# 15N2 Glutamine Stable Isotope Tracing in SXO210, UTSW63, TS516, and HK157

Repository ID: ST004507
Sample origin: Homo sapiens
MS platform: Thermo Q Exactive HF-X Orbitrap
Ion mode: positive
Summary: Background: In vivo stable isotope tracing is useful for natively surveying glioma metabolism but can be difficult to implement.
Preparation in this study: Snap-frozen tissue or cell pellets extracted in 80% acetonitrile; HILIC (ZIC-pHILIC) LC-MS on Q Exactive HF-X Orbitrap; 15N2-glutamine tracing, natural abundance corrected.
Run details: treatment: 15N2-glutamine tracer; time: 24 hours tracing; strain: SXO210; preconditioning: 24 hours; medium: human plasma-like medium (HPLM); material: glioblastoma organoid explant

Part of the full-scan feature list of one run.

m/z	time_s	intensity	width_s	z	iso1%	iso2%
546.362	70	6.7e5	11	-	-	-
678.475	70	6.0e5	9	-	-	-
384.382	70	5.8e5	10	-	-	-
836.614	70	5.7e5	11	1	39	-
636.357	70	5.7e5	11	-	-	-
111.080	70	5.6e5	16	-	-	-
193.158	70	5.5e5	14	-	-	-
510.434	70	5.4e5	9	-	-	-
637.966	70	4.9e5	9	-	-	-
316.211	70	4.8e5	14	-	-	-
502.372	70	4.6e5	8	-	-	-
323.174	70	4.4e5	11	-	-	-
658.507	70	4.3e5	12	-	-	-
451.314	70	3.9e5	8	-	-	-
464.226	70	3.8e5	11	-	-	-
106.065	70	3.6e5	8	-	-	-
724.482	70	3.4e5	7	-	-	-
686.539	70	3.3e5	8	-	-	-
401.216	70	2.7e5	25	-	-	-
256.299	72	7.4e5	8	-	-	-
220.205	72	7.4e5	9	-	-	-
315.179	72	6.6e5	11	-	-	-
572.434	72	5.7e5	9	-	-	-
766.532	72	5.5e5	12	-	-	-
623.449	72	5.5e5	9	2	60	-
81.070	72	5.4e5	17	-	-	-
644.492	72	5.4e5	11	-	-	-
615.452	72	4.9e5	12	2	114	-
528.408	72	4.5e5	11	-	-	-
549.915	72	4.1e5	8	-	-	-
208.132	72	4.1e5	12	-	-	-
440.445	72	4.0e5	12	-	-	-
194.117	72	3.8e5	10	-	-	-
483.375	72	3.6e5	11	-	-	-
314.304	72	3.6e5	19	-	-	-
376.174	72	3.6e5	8	-	-	-
472.335	72	3.4e5	8	-	-	-
448.232	72	3.2e5	15	-	-	-
473.326	72	2.6e5	11	-	-	-
832.582	73	7.4e5	9	-	-	-
